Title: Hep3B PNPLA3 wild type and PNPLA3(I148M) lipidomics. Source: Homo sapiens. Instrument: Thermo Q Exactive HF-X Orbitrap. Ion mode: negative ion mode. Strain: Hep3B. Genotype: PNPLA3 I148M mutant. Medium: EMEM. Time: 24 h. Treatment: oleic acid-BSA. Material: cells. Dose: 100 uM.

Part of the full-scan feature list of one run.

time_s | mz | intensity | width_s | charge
944 | 971.656 | 1.6e5 | 15 | 1
944 | 720.577 | 1.6e5 | 4 | 1
944 | 710.651 | 1.4e5 | 16 | -
944 | 1739.341 | 1.3e5 | 13 | -
944 | 592.568 | 1.1e5 | 6 | -
944 | 1667.349 | 1.1e5 | 4 | 1
944 | 812.585 | 7.8e4 | 22 | -
944 | 1197.612 | 7.3e4 | 19 | -
944 | 795.590 | 7.2e4 | 22 | -
944 | 926.613 | 6.8e4 | 16 | -
944 | 754.577 | 6.6e4 | 9 | -
944 | 474.286 | 6.3e4 | 17 | -
944 | 229.108 | 5.1e4 | 7 | -
944 | 1062.641 | 1.6e5 | 16 | -
944 | 610.561 | 1.5e5 | 22 | -
944 | 743.596 | 1.4e5 | 16 | 1
944 | 942.644 | 1.2e5 | 13 | -
944 | 1007.898 | 8.7e4 | 11 | 1
944 | 1039.644 | 8.1e4 | 12 | -
944 | 1806.325 | 6.7e4 | 9 | 1
944 | 681.613 | 6.5e4 | 17 | -
944 | 513.452 | 6.4e4 | 20 | -
944 | 214.670 | 6.1e4 | 12 | -
944 | 742.633 | 5.9e4 | 50 | -
944 | 214.675 | 4.6e4 | 10 | -
945 | 847.649 | 2.4e5 | 12 | 1
945 | 909.690 | 1.3e5 | 13 | -
945 | 858.130 | 1.1e5 | 11 | 1
945 | 294.179 | 9.7e4 | 13 | -
945 | 528.469 | 9.1e4 | 16 | -
945 | 977.678 | 5.9e4 | 10 | -
945 | 777.548 | 5.0e4 | 12 | -
946 | 1670.352 | 3.3e5 | 9 | 1
946 | 709.647 | 3.1e5 | 18 | -
946 | 693.652 | 3.0e5 | 10 | -
946 | 777.635 | 2.5e5 | 31 | 1
946 | 761.640 | 1.7e5 | 11 | 1
946 | 481.332 | 1.7e5 | 15 | 1
946 | 811.583 | 1.6e5 | 15 | -
946 | 649.514 | 1.5e5 | 43 | -
946 | 1129.625 | 1.4e5 | 13 | 1
946 | 858.154 | 1.2e5 | 10 | -
946 | 1123.608 | 1.2e5 | 17 | 1
946 | 865.040 | 1.1e5 | 16 | -
946 | 1009.625 | 1.1e5 | 13 | 1
946 | 850.405 | 1.0e5 | 15 | -
946 | 1740.343 | 9.7e4 | 9 | -
946 | 539.505 | 8.1e4 | 5 | -
946 | 1107.631 | 7.8e4 | 5 | -
946 | 239.092 | 7.4e4 | 17 | -
946 | 796.588 | 7.0e4 | 9 | -
946 | 582.530 | 7.0e4 | 31 | -
946 | 1076.888 | 6.6e4 | 7 | -
946 | 944.717 | 6.2e4 | 12 | -
946 | 455.411 | 5.8e4 | 22 | -
946 | 866.060 | 5.8e4 | 11 | -
946 | 695.659 | 5.7e4 | 9 | -
946 | 556.500 | 5.3e4 | 8 | -
946 | 723.626 | 4.7e4 | 12 | -
946 | 567.537 | 4.7e4 | 13 | -
947 | 1095.854 | 3.2e5 | 12 | 1
947 | 1061.638 | 2.7e5 | 17 | -
947 | 769.572 | 1.9e5 | 13 | -
947 | 941.637 | 1.7e5 | 11 | -
947 | 874.667 | 1.6e5 | 13 | -
947 | 1738.336 | 1.5e5 | 7 | -
947 | 857.223 | 1.3e5 | 12 | 1
947 | 206.972 | 9.7e4 | 179 | -
947 | 236.105 | 8.0e4 | 13 | -
947 | 1063.645 | 7.1e4 | 8 | -
947 | 280.983 | 6.5e4 | 58 | -
947 | 1191.596 | 6.4e4 | 20 | -
947 | 943.644 | 5.7e4 | 11 | -
947 | 218.878 | 5.6e4 | 6 | -
948 | 857.751 | 2.0e5 | 14 | -
948 | 1055.621 | 1.9e5 | 13 | 1
948 | 701.585 | 1.7e5 | 19 | 1
948 | 842.633 | 5.7e4 | 8 | -
948 | 771.576 | 5.5e4 | 21 | -
948 | 1075.885 | 5.5e4 | 18 | -
949 | 861.688 | 2.2e5 | 13 | -
949 | 473.283 | 1.8e5 | 20 | -
949 | 1611.278 | 1.6e5 | 6 | 1
949 | 983.841 | 1.4e5 | 6 | 1
949 | 915.635 | 9.7e4 | 12 | -
949 | 802.561 | 7.2e4 | 20 | -
949 | 841.624 | 6.4e4 | 8 | -
949 | 983.619 | 5.7e4 | 3 | -
949 | 647.466 | 4.8e4 | 42 | -
949 | 900.598 | 4.4e4 | 14 | -
950 | 731.622 | 1.7e5 | 15 | -
950 | 928.561 | 1.1e5 | 8 | -
950 | 829.592 | 7.1e4 | 12 | -
950 | 908.562 | 6.6e4 | 15 | -
950 | 870.668 | 6.1e4 | 12 | -
950 | 521.494 | 4.5e4 | 9 | -
950 | 743.545 | 4.5e4 | 8 | -
950 | 302.833 | 4.4e4 | 14 | -
950 | 595.325 | 3.9e4 | 32 | -
951 | 840.574 | 3.4e5 | 8 | 1
951 | 934.578 | 3.1e5 | 6 | 1
951 | 707.596 | 5.4e4 | 5 | -
951 | 297.162 | 5.2e4 | 10 | -
951 | 1586.264 | 4.5e4 | 4 | -
952 | 738.586 | 1.0e5 | 8 | -
952 | 524.513 | 6.0e4 | 11 | -
952 | 996.549 | 6.0e4 | 6 | -
952 | 211.097 | 5.8e4 | 18 | -
952 | 242.176 | 4.8e4 | 24 | -
952 | 914.592 | 4.8e4 | 7 | -
952 | 285.909 | 4.5e4 | 17 | -
953 | 1399.866 | 1.3e5 | 6 | 1
953 | 670.599 | 7.6e4 | 5 | -
953 | 929.565 | 6.8e4 | 5 | -
953 | 680.576 | 6.6e4 | 5 | -
953 | 727.600 | 6.5e4 | 12 | -
953 | 674.485 | 6.1e4 | 11 | -
953 | 629.443 | 6.1e4 | 31 | -
953 | 716.618 | 5.0e4 | 31 | -
953 | 248.968 | 4.9e4 | 4 | -
953 | 1409.888 | 3.5e5 | 6 | 1
953 | 618.583 | 3.0e5 | 6 | 1
953 | 654.560 | 2.3e5 | 5 | 1
953 | 681.579 | 1.9e5 | 5 | 1
953 | 691.568 | 1.6e5 | 8 | -
953 | 1234.765 | 1.3e5 | 6 | 1
953 | 778.563 | 1.3e5 | 10 | 1
953 | 713.538 | 4.9e4 | 27 | -
954 | 746.571 | 1.6e5 | 7 | 1
954 | 857.578 | 1.1e5 | 11 | -
954 | 214.372 | 1.0e5 | 22 | -
954 | 367.264 | 9.0e4 | 7 | -
954 | 1477.876 | 6.0e4 | 5 | -
955 | 896.645 | 3.5e5 | 6 | 1
955 | 818.629 | 1.5e5 | 18 | 1
955 | 1198.805 | 1.1e5 | 5 | 1
955 | 880.689 | 6.4e4 | 5 | -
956 | 1222.804 | 1.4e5 | 6 | 1
956 | 782.652 | 1.4e5 | 5 | 1
956 | 692.572 | 8.8e4 | 10 | -
956 | 207.088 | 5.2e4 | 52 | -
956 | 229.144 | 3.8e4 | 44 | -
957 | 928.626 | 1.0e5 | 26 | -
957 | 892.605 | 7.0e4 | 10 | 1
957 | 457.389 | 3.8e4 | 8 | -
958 | 916.602 | 1.5e5 | 6 | 1
958 | 1189.766 | 5.1e4 | 24 | -
958 | 955.646 | 4.7e4 | 15 | -
959 | 868.645 | 1.5e5 | 22 | 1
959 | 791.612 | 3.6e4 | 26 | -
960 | 771.637 | 2.5e5 | 22 | 1
960 | 885.697 | 8.7e4 | 15 | -
960 | 929.630 | 7.3e4 | 19 | -
960 | 863.647 | 5.8e4 | 18 | -
960 | 1029.606 | 4.8e4 | 15 | -
960 | 1036.625 | 4.5e4 | 12 | -
961 | 968.639 | 9.3e4 | 20 | -
961 | 777.549 | 4.1e4 | 34 | -
961 | 874.632 | 2.5e5 | 7 | 1
961 | 742.575 | 4.1e4 | 14 | -
962 | 884.695 | 2.7e5 | 15 | -
962 | 961.619 | 7.6e4 | 12 | 1
962 | 821.631 | 5.0e4 | 21 | -
962 | 630.446 | 3.8e4 | 25 | -
963 | 894.660 | 1.6e5 | 21 | 1
963 | 708.578 | 8.1e4 | 12 | 1
963 | 312.172 | 4.3e4 | 44 | -
963 | 918.621 | 4.0e4 | 19 | -
964 | 778.617 | 2.9e5 | 6 | 1
964 | 834.670 | 2.0e5 | 18 | 1
964 | 967.636 | 1.7e5 | 22 | -
964 | 954.642 | 9.7e4 | 16 | -
964 | 951.677 | 4.3e4 | 18 | -
965 | 710.629 | 2.3e5 | 6 | 1
965 | 640.589 | 9.5e4 | 8 | 1
965 | 783.616 | 4.1e4 | 15 | -
966 | 818.592 | 8.5e4 | 19 | 1
966 | 1035.623 | 8.3e4 | 18 | -
966 | 786.603 | 7.6e4 | 10 | 1
966 | 639.595 | 7.1e4 | 13 | -
966 | 1277.846 | 5.8e4 | 7 | 1
966 | 214.369 | 5.1e4 | 8 | -
966 | 969.643 | 4.1e4 | 17 | -
967 | 834.623 | 2.8e5 | 18 | 1
967 | 707.584 | 6.4e4 | 10 | -
967 | 773.645 | 5.6e4 | 20 | -
967 | 842.632 | 4.0e4 | 17 | -
967 | 803.564 | 3.6e4 | 35 | -
968 | 1538.353 | 4.5e4 | 4 | -
969 | 668.576 | 2.0e5 | 6 | 1
969 | 632.599 | 1.6e5 | 5 | 1
969 | 1337.866 | 1.3e5 | 11 | 1
969 | 1004.726 | 9.8e4 | 8 | 1
969 | 1373.845 | 6.3e4 | 5 | 1
969 | 1519.846 | 5.2e4 | 5 | 1
969 | 751.569 | 4.3e4 | 8 | -
969 | 912.593 | 3.8e4 | 6 | -
970 | 695.595 | 2.3e5 | 5 | 1
970 | 792.583 | 1.6e5 | 5 | 1
970 | 912.670 | 7.3e4 | 34 | -
970 | 303.914 | 4.7e4 | 43 | -
970 | 686.510 | 3.8e4 | 29 | -
970 | 1060.752 | 3.7e4 | 8 | -
970 | 945.639 | 3.7e4 | 14 | -
970 | 776.603 | 3.1e5 | 5 | 1
970 | 708.615 | 2.3e5 | 5 | 1
970 | 890.589 | 2.0e5 | 6 | 1
970 | 922.661 | 1.6e5 | 6 | 1
970 | 662.609 | 9.8e4 | 5 | 1
970 | 1026.565 | 3.9e4 | 5 | -
971 | 936.672 | 7.6e4 | 21 | 1
971 | 1264.774 | 6.7e4 | 5 | 1
971 | 958.577 | 6.5e4 | 7 | -
971 | 1150.783 | 5.9e4 | 4 | -
972 | 728.582 | 4.9e4 | 4 | -
973 | 1274.797 | 1.2e5 | 5 | 1
973 | 660.594 | 7.3e4 | 6 | 1
974 | 752.602 | 6.7e4 | 5 | 1
974 | 1510.937 | 5.7e4 | 6 | 1
974 | 1160.809 | 4.2e4 | 5 | -
974 | 684.616 | 4.0e4 | 5 | -
974 | 277.145 | 3.9e4 | 24 | -
975 | 694.597 | 5.0e4 | 9 | -
975 | 841.579 | 4.0e4 | 10 | -
976 | 692.620 | 2.9e5 | 5 | 1
976 | 764.603 | 2.0e5 | 6 | 1
976 | 696.615 | 8.5e4 | 6 | 1
976 | 778.640 | 6.3e4 | 20 | -
976 | 498.153 | 4.4e4 | 26 | -
977 | 1307.857 | 9.0e4 | 5 | 1
978 | 861.697 | 2.6e5 | 13 | 1
978 | 799.666 | 8.3e4 | 11 | -
978 | 929.685 | 3.8e4 | 17 | -
979 | 300.097 | 1.2e5 | 34 | 1
979 | 212.965 | 3.8e4 | 28 | -
979 | 868.689 | 1.4e5 | 5 | 1
979 | 640.591 | 3.7e4 | 5 | -
980 | 927.676 | 2.0e5 | 14 | 1
980 | 704.621 | 1.9e5 | 7 | 1
980 | 994.655 | 1.0e5 | 16 | 1
981 | 642.560 | 7.5e4 | 6 | 1
981 | 275.076 | 4.4e4 | 34 | -
981 | 750.586 | 4.2e4 | 5 | -
982 | 747.617 | 1.3e5 | 17 | 1
982 | 1222.822 | 7.1e4 | 10 | -
982 | 857.579 | 4.4e4 | 14 | -
983 | 1034.737 | 2.4e5 | 7 | 1
983 | 1061.638 | 8.2e4 | 16 | -
983 | 722.584 | 6.4e4 | 9 | -
983 | 285.909 | 3.7e4 | 18 | -
984 | 734.593 | 7.0e4 | 5 | -
984 | 1102.724 | 4.1e4 | 6 | 1
985 | 1051.827 | 9.9e4 | 6 | 1
985 | 666.605 | 6.6e4 | 6 | 1
985 | 654.596 | 4.7e4 | 10 | -
985 | 988.731 | 4.3e4 | 6 | 1
986 | 850.634 | 3.3e5 | 6 | 1
986 | 983.840 | 1.4e5 | 6 | 1
987 | 812.619 | 2.7e5 | 8 | -
987 | 1221.820 | 1.1e5 | 10 | -
987 | 885.706 | 7.5e4 | 17 | 1
987 | 779.548 | 4.2e4 | 5 | -
987 | 1175.817 | 3.9e4 | 5 | 1
988 | 1316.768 | 1.8e5 | 6 | 1
988 | 555.499 | 1.6e5 | 13 | -
988 | 711.560 | 4.6e4 | 6 | -
988 | 939.680 | 4.2e4 | 17 | -
988 | 1332.738 | 3.9e4 | 5 | 1
988 | 667.552 | 3.8e4 | 8 | -
988 | 1197.784 | 3.8e4 | 5 | 1
988 | 1452.742 | 3.8e4 | 4 | -
989 | 1134.788 | 1.9e5 | 6 | 1
989 | 481.332 | 1.3e5 | 7 | 1
989 | 1170.767 | 1.3e5 | 6 | 1
989 | 1384.755 | 6.9e4 | 5 | 1
989 | 250.964 | 6.8e4 | 17 | -
989 | 236.105 | 6.2e4 | 11 | -
989 | 1044.758 | 5.3e4 | 6 | 1
989 | 1264.752 | 5.0e4 | 6 | 1
989 | 299.259 | 4.4e4 | 13 | -
989 | 567.536 | 4.3e4 | 38 | -
989 | 271.228 | 3.9e4 | 40 | -
989 | 693.570 | 1.1e5 | 5 | 1
989 | 737.577 | 1.1e5 | 8 | 1
989 | 496.482 | 9.2e4 | 89 | -
989 | 1494.941 | 7.6e4 | 5 | 1
989 | 368.962 | 7.2e4 | 52 | -
989 | 500.439 | 6.5e4 | 10 | -
989 | 214.373 | 5.1e4 | 6 | -
989 | 249.033 | 5.0e4 | 16 | -
990 | 248.945 | 5.3e4 | 14 | -
990 | 541.483 | 4.8e4 | 12 | -
991 | 760.609 | 2.4e5 | 5 | 1
992 | 910.660 | 1.2e5 | 5 | 1
992 | 796.669 | 4.2e4 | 5 | -
992 | 1385.888 | 4.0e4 | 6 | -
993 | 874.701 | 1.5e5 | 6 | 1
993 | 668.576 | 1.2e5 | 6 | 1
993 | 632.599 | 8.4e4 | 5 | 1
993 | 695.595 | 7.8e4 | 5 | -
993 | 792.581 | 4.4e4 | 4 | 1
994 | 834.679 | 1.5e5 | 17 | 1
994 | 1291.862 | 1.0e5 | 7 | 1
994 | 898.700 | 5.5e4 | 6 | 1
996 | 662.610 | 3.8e4 | 5 | -
997 | 730.577 | 2.8e5 | 7 | 1
997 | 776.603 | 7.4e4 | 6 | -
997 | 708.616 | 5.8e4 | 6 | -
997 | 1206.809 | 4.9e4 | 5 | 1
997 | 892.606 | 4.1e4 | 6 | -
998 | 824.618 | 3.3e5 | 7 | 1
998 | 786.603 | 1.7e5 | 10 | 1
998 | 781.609 | 9.6e4 | 20 | -
998 | 719.587 | 8.3e4 | 20 | 1
998 | 1208.824 | 6.5e4 | 5 | 1
999 | 348.954 | 5.1e4 | 10 | -
999 | 227.982 | 3.9e4 | 35 | -
999 | 260.916 | 3.8e4 | 7 | -
1000 | 212.965 | 4.0e4 | 98 | -
1000 | 831.596 | 1.1e5 | 35 | -
1000 | 624.594 | 9.4e4 | 5 | -
1000 | 728.641 | 9.2e4 | 5 | -
1000 | 1397.888 | 8.6e4 | 5 | -
1000 | 218.878 | 6.6e4 | 146 | -
1001 | 848.617 | 7.9e4 | 6 | -
1001 | 206.942 | 7.4e4 | 9 | -
1001 | 796.630 | 6.3e4 | 5 | -
1001 | 682.626 | 5.6e4 | 10 | -
1001 | 1191.784 | 5.6e4 | 7 | 1
1001 | 1080.725 | 5.3e4 | 5 | -
1002 | 1340.240 | 2.0e5 | 5 | 1
1002 | 1330.210 | 1.9e5 | 5 | 1
1002 | 214.370 | 1.8e5 | 7 | -
1002 | 241.996 | 1.4e5 | 85 | -
1002 | 687.342 | 1.0e5 | 5 | -
1002 | 791.539 | 9.1e4 | 5 | -
1002 | 697.960 | 9.0e4 | 5 | -
1002 | 859.629 | 8.6e4 | 16 | -
1002 | 213.911 | 4.7e4 | 30 | -
1002 | 231.986 | 4.6e4 | 7 | -
1002 | 297.059 | 4.5e4 | 79 | -
1002 | 497.459 | 4.2e4 | 8 | -
1003 | 778.658 | 2.0e5 | 5 | 1
1003 | 473.282 | 1.2e5 | 5 | -
1003 | 972.737 | 1.2e5 | 5 | 1
1003 | 654.606 | 7.7e4 | 7 | -
1003 | 242.994 | 7.5e4 | 11 | -
1003 | 766.758 | 7.0e4 | 5 | -
1003 | 722.590 | 7.0e4 | 7 | -
1003 | 982.655 | 6.0e4 | 15 | -
1003 | 727.600 | 5.5e4 | 9 | -
1004 | 913.664 | 2.9e5 | 16 | -
1004 | 785.654 | 1.3e5 | 11 | 1
1004 | 1086.728 | 8.0e4 | 7 | 1
1004 | 876.650 | 5.3e4 | 9 | -
1004 | 332.922 | 5.1e4 | 10 | -
1004 | 296.893 | 4.4e4 | 8 | -
1005 | 747.616 | 1.8e5 | 75 | -
1005 | 1049.639 | 4.3e4 | 17 | -
1005 | 248.886 | 4.0e4 | 28 | -
1006 | 836.617 | 2.5e5 | 5 | 1
1006 | 991.903 | 1.2e5 | 6 | 1
1006 | 981.651 | 8.7e4 | 18 | -
1006 | 732.592 | 5.1e4 | 7 | -
1007 | 1059.891 | 8.9e4 | 5 | 1
1007 | 826.678 | 8.7e4 | 5 | -
1007 | 1096.857 | 8.7e4 | 77 | -
1007 | 1125.850 | 8.6e4 | 6 | 1
1007 | 1001.842 | 5.6e4 | 5 | 1
1007 | 1008.900 | 3.6e4 | 20 | -
1008 | 914.667 | 1.5e5 | 17 | 1
1008 | 940.672 | 9.0e4 | 4 | 1
1008 | 737.580 | 6.2e4 | 6 | -
1009 | 758.608 | 1.1e5 | 9 | -
1009 | 723.594 | 3.6e4 | 6 | -
1010 | 1182.810 | 1.3e5 | 5 | 1
1010 | 950.692 | 1.7e5 | 5 | 1
1010 | 900.650 | 7.0e4 | 6 | 1
1010 | 836.699 | 4.3e4 | 5 | 1
1010 | 275.076 | 4.1e4 | 24 | -
1011 | 759.611 | 5.1e4 | 8 | -
1011 | 640.581 | 4.8e4 | 4 | -
1011 | 764.588 | 4.0e4 | 4 | -
1012 | 229.906 | 6.5e4 | 14 | -
1012 | 678.605 | 6.4e4 | 5 | -
1013 | 300.097 | 1.2e5 | 114 | -
1013 | 741.652 | 9.6e4 | 8 | -
1013 | 385.939 | 3.8e4 | 30 | -
1014 | 708.608 | 8.9e4 | 7 | -
1014 | 850.634 | 6.2e4 | 12 | -
1014 | 868.606 | 5.3e4 | 6 | 1
1014 | 752.642 | 4.6e4 | 6 | -
1015 | 809.640 | 8.4e4 | 7 | 1
1015 | 678.549 | 5.6e4 | 23 | 1
1017 | 1098.583 | 5.8e4 | 6 | 1
1017 | 1024.579 | 4.9e4 | 5 | -
1017 | 853.653 | 4.4e4 | 6 | -
1017 | 844.647 | 4.0e4 | 11 | -
1018 | 962.608 | 1.9e5 | 7 | 1
1018 | 824.621 | 6.4e4 | 7 | -
